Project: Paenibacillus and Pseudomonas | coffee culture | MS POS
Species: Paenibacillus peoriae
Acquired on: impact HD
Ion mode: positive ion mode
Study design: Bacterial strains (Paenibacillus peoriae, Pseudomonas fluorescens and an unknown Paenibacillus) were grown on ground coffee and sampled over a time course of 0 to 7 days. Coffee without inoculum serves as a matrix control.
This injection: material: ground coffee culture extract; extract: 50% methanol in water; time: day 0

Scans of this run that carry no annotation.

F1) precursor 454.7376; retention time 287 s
381.200   9999, 352.685   4592, 120.041   4333,
381.702   4143, 454.740   3015, 353.188   2502,
382.205   1413, 358.195   1260, 160.043   851,
453.164   775, 195.058   767, 373.219   753,
453.217   750, 121.044   733, 332.181   733,
431.735   646, 329.684   593, 353.686   484

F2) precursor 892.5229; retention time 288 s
892.523   9999, 745.451   698, 746.453   305,
320.145   298, 235.120   155, 461.306   124,
465.338   88, 325.198   86, 348.213   85,
747.459   80, 319.162   79, 352.247   77,
438.290   76, 86.049   73, 321.149   70,
295.185   67, 439.292   61, 155.047   60

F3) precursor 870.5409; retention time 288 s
320.145   9999, 438.289   9599, 325.197   8876,
439.293   2563, 86.049   2553, 551.378   2235,
321.148   1745, 326.201   1496, 155.047   1378,
297.201   1058, 433.237   1042, 552.381   747,
319.162   502, 440.292   448, 410.292   426,
223.084   324

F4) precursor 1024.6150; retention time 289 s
1024.615   9999, 1022.600   272, 576.373   265,
477.303   231, 1021.550   210, 665.423   184,
911.521   160, 670.401   147, 520.337   144,
184.047   136, 320.143   130, 295.184   128,
325.198   113, 476.202   107, 394.260   103,
778.502   103, 495.313   101, 478.305   100

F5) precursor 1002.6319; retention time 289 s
999.567   9999, 998.565   5659, 669.400   4306,
1000.571   3960, 570.328   3938, 758.448   3498,
487.287   3047, 388.212   2697, 588.340   2383,
275.121   1688, 687.414   1672, 759.451   1623,
670.401   1398, 477.299   1203, 576.373   1089,
488.287   948, 571.329   944, 295.186   887

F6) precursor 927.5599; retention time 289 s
927.562   9999, 520.338   482, 814.476   417,
320.144   334, 380.244   321, 325.196   254,
295.184   251, 925.490   237, 493.334   211,
438.282   206, 542.318   203, 104.064   197,
492.286   188, 815.477   175, 521.336   173,
267.188   163, 184.044   162, 591.357   152

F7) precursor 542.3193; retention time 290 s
483.243   9999, 104.063   2798, 484.247   2400,
146.947   2123, 542.320   1550, 337.260   1221,
86.049   437, 485.250   397

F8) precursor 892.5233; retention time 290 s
892.523   9999, 320.146   1141, 461.305   740,
235.121   732, 745.451   646, 348.216   632,
746.453   286, 321.148   277, 462.302   260,
349.204   217, 574.397   166, 542.322   164,
520.338   156, 155.048   152, 433.238   132,
236.121   120, 477.301   100, 295.187   99

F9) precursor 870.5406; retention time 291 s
320.146   9999, 438.290   9330, 325.198   7934,
86.049   2457, 439.292   2142, 551.378   2040,
321.148   1820, 326.200   1701, 433.237   1103,
155.047   1063, 297.201   807, 552.379   754,
542.321   500, 410.290   434, 319.160   381,
223.082   345

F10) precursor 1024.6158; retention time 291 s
1024.616   9999, 520.336   2162, 542.321   914,
1022.605   764, 521.338   481, 477.302   444,
1021.556   438, 184.045   419, 104.063   385,
394.260   364, 483.243   317, 543.328   312,
295.187   294, 576.376   286, 325.196   261,
1020.557   247, 182.086   217, 665.431   213

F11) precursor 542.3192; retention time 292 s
483.243   9999, 104.063   2820, 484.247   2512,
146.946   2475, 542.320   1477, 337.261   1380,
86.049   640, 485.249   536, 338.266   329

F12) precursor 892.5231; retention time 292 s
892.525   9999, 320.145   1056, 745.452   757,
235.121   573, 461.305   458, 477.304   400,
348.215   390, 464.304   363, 746.454   292,
295.185   276, 182.087   230, 351.212   229,
321.153   218, 462.302   214, 195.059   196,
574.392   173, 542.323   167, 155.048   164

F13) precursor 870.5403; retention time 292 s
320.145   9999, 325.198   9540, 438.289   9252,
86.049   2646, 439.294   2622, 551.378   2149,
321.150   1811, 326.200   1600, 155.047   1011,
297.199   857, 433.235   795, 70.013   706,
195.059   676, 410.291   551, 552.377   474,
440.299   417, 184.040   415, 319.160   408

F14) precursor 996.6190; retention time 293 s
996.618   9999, 927.560   1390, 520.338   838,
928.563   680, 320.146   641, 465.270   565,
542.317   561, 394.223   430, 994.693   420,
561.363   417, 487.285   415, 570.333   408,
669.406   407, 994.607   406, 388.217   390,
578.359   382, 883.538   365, 521.338   342

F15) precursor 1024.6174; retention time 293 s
1024.619   9999, 520.337   2003, 521.338   825,
542.319   774, 1022.586   741, 1021.584   594,
184.045   583, 477.305   579, 576.371   543,
295.185   458, 438.284   376, 1020.568   364,
394.261   359, 86.047   341, 665.424   319,
478.294   301, 483.241   301, 195.056   294

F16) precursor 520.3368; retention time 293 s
184.044   9999, 104.063   1902, 520.336   1339,
124.961   572, 185.047   505, 86.049   490,
313.257   353, 146.947   338

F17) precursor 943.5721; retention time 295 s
943.572   9999, 431.257   1577, 184.045   1003,
796.500   823, 86.048   821, 544.348   815,
281.203   705, 518.318   682, 195.061   620,
438.289   589, 391.190   503, 542.320   475,
941.528   474, 941.586   468, 940.537   449,
496.333   427, 665.425   412, 520.339   386

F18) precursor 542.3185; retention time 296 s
483.243   9999, 146.946   2719, 104.063   2580,
484.247   2517, 337.260   2330, 542.318   1618,
195.062   692, 485.251   560, 86.048   525,
338.261   445, 95.039   371

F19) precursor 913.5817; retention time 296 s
913.583   9999, 479.354   710, 366.263   665,
320.145   331, 800.499   299, 480.359   274,
253.170   270, 911.565   267, 592.447   214,
295.185   190, 182.088   145, 195.060   139,
801.492   138, 478.306   137, 477.309   128,
367.269   109, 184.044   109, 296.190   100

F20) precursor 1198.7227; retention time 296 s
1198.720   9999, 1195.698   594, 1196.703   490,
1194.683   453, 520.339   250, 666.444   235,
577.375   188, 542.320   166, 576.374   157,
184.044   146, 295.181   134, 477.299   134,
779.505   130, 667.421   123, 478.305   121,
665.421   116, 780.526   115, 892.605   113

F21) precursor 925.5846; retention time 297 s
380.243   9999, 493.336   8661, 320.145   8188,
267.149   3737, 606.422   2612, 381.246   2575,
494.337   2291, 433.240   1720, 239.151   1671,
321.148   1658, 477.302   1501, 576.377   1456,
295.185   1190, 182.087   1188, 489.344   1134,
922.019   1134, 155.046   954, 495.320   943

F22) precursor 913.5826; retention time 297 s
913.582   9999, 479.354   1672, 366.264   1424,
320.145   931, 253.170   660, 592.442   622,
480.356   575, 800.492   311, 367.267   294,
433.235   285, 593.443   276, 321.148   213,
295.185   129, 338.265   121, 225.171   120,
197.173   116, 478.301   114, 911.580   111

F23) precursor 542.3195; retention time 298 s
483.244   9999, 104.063   2610, 484.246   2090,
146.946   1982, 337.261   1667, 542.320   1537,
86.048   456, 195.060   413, 485.246   389,
539.301   319

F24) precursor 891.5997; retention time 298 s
477.302   9999, 295.185   7382, 182.088   6640,
576.375   4138, 394.260   2968, 478.304   2966,
647.414   2085, 154.089   1368, 296.188   1240,
577.377   1147, 518.319   1135, 648.418   801,
183.089   782, 395.264   600, 366.263   589,
496.337   581, 267.186   509, 760.499   482

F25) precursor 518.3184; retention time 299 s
459.242   9999, 184.044   5815, 104.063   4082,
460.246   2381, 146.947   2136, 313.259   2096,
518.319   1286, 86.049   901, 314.261   462,
461.247   393

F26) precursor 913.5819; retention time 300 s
913.581   9999, 800.498   344, 496.336   317,
366.264   273, 479.355   204, 320.143   202,
518.319   198, 104.063   133, 477.300   127,
801.497   125, 184.042   117, 253.170   114,
592.443   108, 295.185   106, 182.087   100,
296.190   96, 478.311   93, 577.373   88

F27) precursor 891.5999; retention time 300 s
477.302   9999, 295.185   6982, 182.088   6860,
576.374   4460, 478.304   2479, 394.259   2143,
647.416   2064, 296.187   1681, 577.378   1648,
154.089   1108, 183.091   1016, 648.419   714,
267.186   709, 479.306   590, 395.266   576,
366.263   539, 254.129   514, 760.501   455

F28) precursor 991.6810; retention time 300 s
496.335   9999, 655.420   4714, 556.347   3916,
473.304   3330, 374.231   3315, 744.469   3239,
377.171   2971, 497.338   2374, 989.580   2317,
745.470   2102, 184.042   1974, 673.428   1944,
656.422   1833, 557.351   1705, 574.363   1578,
518.317   1477, 261.141   1437, 988.598   1367

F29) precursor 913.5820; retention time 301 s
913.582   9999, 800.495   364, 496.337   306,
184.043   169, 182.087   159, 479.358   159,
478.311   135, 477.302   133, 801.499   131,
366.263   127, 910.558   125, 499.284   114,
295.186   109, 911.536   107, 195.059   106,
909.538   95, 592.442   87, 754.492   86

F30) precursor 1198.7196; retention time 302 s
1198.720   9999, 1195.690   906, 1194.688   662,
1196.688   531, 666.428   278, 667.432   193,
496.333   189, 577.374   179, 665.425   179,
576.378   176, 779.517   146, 595.389   133,
495.308   132, 394.262   118, 892.607   116,
184.046   112, 780.510   104, 478.308   96
